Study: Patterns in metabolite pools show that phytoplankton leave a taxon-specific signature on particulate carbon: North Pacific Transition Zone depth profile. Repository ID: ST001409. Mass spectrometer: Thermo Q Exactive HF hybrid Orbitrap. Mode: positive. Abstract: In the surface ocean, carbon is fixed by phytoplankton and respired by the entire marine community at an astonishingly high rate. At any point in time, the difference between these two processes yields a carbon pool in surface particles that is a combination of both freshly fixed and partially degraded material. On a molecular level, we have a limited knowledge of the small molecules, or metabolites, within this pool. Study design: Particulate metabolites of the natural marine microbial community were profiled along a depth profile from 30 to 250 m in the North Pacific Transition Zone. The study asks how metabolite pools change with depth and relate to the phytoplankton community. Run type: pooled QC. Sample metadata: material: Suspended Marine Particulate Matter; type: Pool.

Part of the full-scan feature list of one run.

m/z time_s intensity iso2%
60.053 2 1.3e5 -
144.102 5 2.1e5 -
103.051 5 2.1e5 -
140.069 5 2.1e5 -
126.054 5 2.0e5 -
173.080 5 1.6e5 -
187.096 5 1.3e5 -
79.022 5 1.1e5 -
504.805 8 2.1e5 -
82.945 8 2.1e5 -
764.740 8 2.1e5 -
460.842 8 2.0e5 -
354.895 8 1.9e5 -
112.076 8 1.9e5 -
128.576 8 1.9e5 -
129.332 8 1.8e5 -
707.811 8 1.3e5 -
698.766 8 1.1e5 -
383.399 8 1.4e5 -
227.556 8 1.2e5 -
398.885 8 1.2e5 -
634.820 8 7.8e4 -
696.820 9 1.5e5 -
339.345 9 1.1e5 -
357.968 9 6.5e4 -
145.076 9 6.0e4 -
465.887 10 2.1e5 -
443.905 10 1.2e5 -
400.992 10 6.8e4 -
318.028 10 6.2e4 -
573.952 10 4.9e4 -
190.957 11 1.4e5 -
226.937 11 1.1e5 -
654.410 11 8.3e4 -
357.098 11 7.3e4 -
186.957 11 5.1e4 -
398.994 12 1.5e5 -
529.988 12 9.0e4 -
570.007 12 7.2e4 -
424.024 13 2.0e5 -
144.927 13 1.8e5 -
129.333 13 1.2e5 -
359.922 13 1.2e5 -
551.970 13 8.3e4 -
227.559 13 7.5e4 -
446.006 13 7.4e4 -
132.965 13 5.5e4 -
612.419 13 4.9e4 -
423.961 14 8.3e4 -
128.846 14 6.3e4 -
215.077 14 5.6e4 -
100.059 14 4.3e4 -
508.006 15 1.0e5 -
158.027 16 9.1e4 -
106.066 16 8.7e4 -
108.045 16 7.0e4 -
402.041 16 6.7e4 -
122.060 17 1.5e5 -
121.975 17 7.6e4 -
82.053 17 7.1e4 -
536.165 17 5.6e4 -
85.040 17 5.5e4 -
128.071 17 4.9e4 -
179.118 17 4.8e4 -
182.129 17 4.0e4 -
122.097 18 8.5e4 -
149.117 18 6.9e4 -
117.103 18 4.7e4 -
215.125 18 4.7e4 -
100.113 19 1.8e5 -
71.061 19 5.5e4 -
108.057 19 4.7e4 -
591.988 19 6.5e4 -
507.981 19 5.4e4 -
137.082 19 5.4e4 -
89.080 19 5.2e4 -
227.555 19 5.1e4 -
100.040 19 3.9e4 -
336.181 19 3.5e4 -
136.076 20 1.2e5 -
340.041 21 2.0e5 -
192.113 21 5.3e4 -
128.107 21 5.0e4 -
195.113 21 3.9e4 -
382.879 21 3.6e4 -
95.025 22 2.1e5 -
170.118 22 6.0e4 -
176.118 22 5.5e4 -
315.301 22 4.3e4 -
132.965 22 3.5e4 -
105.074 23 4.3e4 -
164.093 23 4.2e4 -
211.144 23 4.2e4 -
153.139 23 4.0e4 -
82.066 23 3.9e4 -
91.030 24 6.2e4 -
108.057 24 4.1e4 -
428.275 24 4.0e4 -
357.967 24 3.4e4 -
242.223 25 6.1e4 -
73.065 25 5.4e4 -
370.234 25 4.6e4 -
643.839 25 4.2e4 -
329.280 26 5.5e4 -
571.851 26 5.2e4 -
80.027 26 4.9e4 -
133.105 26 4.7e4 -
214.127 26 4.6e4 -
654.409 26 4.5e4 -
98.097 28 5.4e4 -
152.118 28 4.5e4 -
110.080 28 4.4e4 -
182.093 28 4.1e4 -
174.103 28 3.5e4 -
152.948 29 1.6e5 -
130.065 29 1.3e5 -
467.988 29 8.7e4 -
149.071 29 5.5e4 -
484.899 29 5.4e4 -
375.971 29 6.3e4 -
257.165 29 5.3e4 -
136.112 29 3.6e4 -
85.085 30 8.8e4 -
339.921 30 4.1e4 -
151.087 31 1.2e5 -
156.102 31 4.9e4 -
139.098 31 4.8e4 -
297.055 31 4.7e4 -
95.086 31 4.6e4 -
187.108 31 4.2e4 -
64.987 31 3.6e4 -
606.824 31 3.2e4 -
230.140 32 1.3e5 -
207.124 32 1.3e5 -
357.989 32 1.1e5 -
73.077 32 6.1e4 -
148.097 32 5.8e4 -
217.108 32 5.4e4 -
507.981 32 4.8e4 -
227.557 32 4.8e4 -
176.118 32 4.6e4 -
142.123 32 4.6e4 -
601.427 32 3.9e4 -
218.129 32 3.8e4 -
128.071 32 3.6e4 -
113.084 32 3.5e4 -
764.740 32 3.2e4 -
400.916 33 4.8e4 -
643.419 33 4.2e4 -
108.045 33 4.1e4 -
373.963 33 3.8e4 -
353.353 33 3.7e4 -
82.066 33 3.3e4 -
208.002 34 9.0e4 -
213.036 34 5.1e4 -
196.108 34 4.8e4 -
573.952 34 4.5e4 -
139.018 34 3.8e4 -
104.107 34 3.7e4 -
253.059 35 9.8e4 -
249.185 35 5.4e4 -
140.068 35 3.8e4 -
181.170 36 2.1e5 -
356.280 36 7.5e4 -
462.917 36 6.2e4 -
163.087 36 4.7e4 -
317.997 37 1.0e5 -
131.162 37 4.4e4 -
258.055 38 4.2e4 -
199.181 39 7.1e4 -
150.091 39 5.9e4 -
759.952 39 4.9e4 -
400.992 39 4.7e4 -
536.165 39 4.4e4 -
115.095 39 4.1e4 -
248.913 39 3.9e4 -
504.805 39 3.0e4 -
257.062 39 4.0e4 -
160.915 41 7.8e4 -
139.018 41 3.4e4 -
312.910 42 5.7e4 -
124.112 42 4.2e4 -
208.108 42 3.8e4 -
82.066 42 3.6e4 -
133.076 42 3.6e4 -
164.093 42 3.5e4 -
166.117 43 4.1e4 -
334.944 44 8.2e4 -
675.971 44 5.0e4 -
196.108 44 4.7e4 -
227.551 44 4.5e4 -
244.264 45 3.9e4 -
811.803 45 3.0e4 -
180.102 46 3.6e4 -
107.050 46 3.0e4 -
153.139 47 4.4e4 -
319.895 47 4.1e4 -
573.952 47 4.0e4 -
240.143 47 3.8e4 -
285.181 47 3.7e4 -
145.097 47 3.5e4 -
152.118 48 4.3e4 -
274.274 49 3.8e4 -
213.094 50 4.8e4 -
152.071 50 4.3e4 -
154.947 51 8.4e4 -
789.822 51 4.8e4 -
129.031 51 4.3e4 -
331.202 51 3.9e4 -
192.138 51 3.3e4 -
216.124 51 3.1e4 -
654.410 52 3.1e4 -
376.859 53 4.4e4 -
196.145 53 3.3e4 -
164.118 54 6.1e4 -
179.118 55 4.1e4 -
191.129 56 4.8e4 -
177.077 56 3.5e4 -
193.144 57 3.6e4 -
136.112 57 3.4e4 -
643.419 57 3.2e4 -
294.952 58 1.2e5 -
145.097 58 3.1e4 -
313.143 59 3.1e4 -
227.547 59 4.5e4 -
93.045 59 3.5e4 -
114.055 59 3.1e4 -
335.978 60 1.4e5 -
536.166 60 4.0e4 -
121.076 60 3.4e4 -
180.102 60 3.4e4 -
182.129 61 4.4e4 -
174.103 61 3.5e4 -
705.839 62 4.1e4 -
242.284 62 4.0e4 -
193.975 62 4.0e4 -
246.134 62 3.7e4 -
228.902 62 3.4e4 -
251.985 62 3.3e4 -
147.092 62 3.3e4 -
284.295 62 3.1e4 -
242.223 62 3.0e4 -
356.938 63 4.4e4 -
218.129 63 3.5e4 -
253.924 64 3.7e4 -
373.962 64 3.4e4 -
177.102 64 3.0e4 -
187.097 64 3.0e4 -
297.055 65 3.9e4 -
156.102 65 3.8e4 -
244.264 65 3.8e4 -
165.077 65 3.2e4 -
108.058 66 4.1e4 -
82.066 66 3.4e4 -
147.977 67 4.7e4 -
375.189 67 3.6e4 -
141.051 67 3.1e4 -
214.127 68 4.3e4 -
203.129 68 3.6e4 -
129.077 69 8.9e4 -
236.910 69 3.2e4 -
157.170 69 9.1e4 -
163.075 69 3.5e4 -
279.019 70 4.0e4 -
528.888 70 3.7e4 -
95.086 70 3.2e4 -
188.118 70 3.1e4 -
170.093 71 3.8e4 -
149.060 71 3.8e4 -
334.022 71 3.5e4 -
168.088 71 3.4e4 -
176.118 72 4.2e4 -
319.895 72 3.0e4 -
356.938 76 4.0e4 -
136.112 76 3.2e4 -
129.333 77 3.9e4 -
89.080 77 3.9e4 -
292.036 79 3.4e4 -
251.991 80 9.4e4 -
227.543 80 3.5e4 -
242.284 80 3.0e4 -
153.066 81 4.8e4 -
149.060 81 3.9e4 -
208.108 81 3.4e4 -
279.159 81 3.0e4 -
204.113 82 3.9e4 -
256.263 82 3.2e4 -
358.880 82 3.2e4 -
195.088 83 4.0e4 -
169.108 83 3.4e4 -
244.264 84 3.9e4 -
189.002 84 3.4e4 -
165.068 84 3.0e4 -
458.883 85 5.9e4 -
339.921 85 4.4e4 -
166.109 85 4.2e4 -
373.962 85 4.0e4 -
313.143 85 3.4e4 -
115.095 85 3.2e4 -
406.203 86 6.2e4 -
261.160 86 3.9e4 -
199.181 86 3.7e4 -
206.129 86 3.6e4 -
104.107 86 3.3e4 -
152.118 87 3.6e4 -
328.842 87 3.2e4 -
302.139 88 3.9e4 -
456.885 89 6.3e4 -
218.129 89 4.7e4 -
98.080 89 3.5e4 -
353.353 89 3.5e4 -
188.118 89 3.3e4 -
184.889 89 3.2e4 -
111.075 91 3.6e4 -
554.176 92 1.2e5 -
480.157 92 1.1e5 -
628.195 92 7.9e4 -
702.213 92 6.9e4 -
629.195 92 6.3e4 -
463.131 92 4.0e4 -
166.117 92 3.8e4 -
227.539 92 3.4e4 -
82.066 92 3.2e4 -
326.926 92 3.1e4 -
371.101 93 5.2e4 -
170.129 93 3.7e4 -
389.112 94 8.8e4 -
297.083 94 4.9e4 -
100.040 94 4.8e4 -
380.174 94 3.0e4 -
393.286 95 7.8e4 -
223.064 95 6.1e4 -
279.159 95 4.4e4 -
313.143 95 4.4e4 -
236.910 95 3.5e4 -
189.002 95 3.0e4 -
446.865 96 4.0e4 -
315.196 97 6.8e4 -
357.280 97 5.6e4 -
141.051 97 3.1e4 -
333.206 98 7.0e4 -
415.211 98 6.2e4 -
321.243 99 1.3e5 -
432.238 99 8.0e4 -
331.190 99 6.9e4 -
107.050 99 3.8e4 -
332.186 99 3.8e4 -
299.201 100 1.4e5 -
265.104 100 5.6e4 -
257.062 100 4.1e4 -
177.055 100 3.5e4 -
297.055 100 3.3e4 -
317.211 100 9.5e4 -
288.290 100 7.3e4 -
357.204 100 7.3e4 -
208.108 100 4.0e4 -
239.128 100 3.9e4 -
357.098 100 3.9e4 -
285.181 100 3.8e4 -
242.284 100 3.3e4 -
244.227 101 7.1e4 -
158.154 101 5.2e4 -
192.138 102 5.7e4 -
261.110 102 5.7e4 -
153.091 102 4.4e4 -
188.128 102 3.1e4 -
228.196 103 1.1e5 -
163.075 103 5.7e4 -
401.306 103 4.0e4 -
416.987 103 3.3e4 -
234.134 104 1.0e5 -
256.175 104 9.4e4 -
239.089 104 9.0e4 -
396.240 104 7.8e4 -
213.094 104 6.4e4 -
113.060 104 6.2e4 -
173.081 104 5.4e4 -
177.077 104 3.8e4 -
293.211 104 3.8e4 -
391.285 105 1.5e5 -
356.227 105 4.5e4 -
277.199 105 4.1e4 -
105.034 105 3.7e4 -
163.133 106 2.2e5 -
149.060 106 9.7e4 -
180.159 106 8.2e4 -
233.079 106 7.0e4 -
272.170 106 6.2e4 -
214.127 106 3.8e4 -
251.186 107 5.1e4 -
365.301 107 4.8e4 -
336.326 107 4.0e4 -
199.181 107 4.0e4 -
297.181 107 3.3e4 -
311.222 108 1.6e5 -
274.274 108 6.0e4 -
161.096 108 3.5e4 -
236.910 108 3.5e4 -
107.086 108 3.4e4 -
197.117 108 3.3e4 -
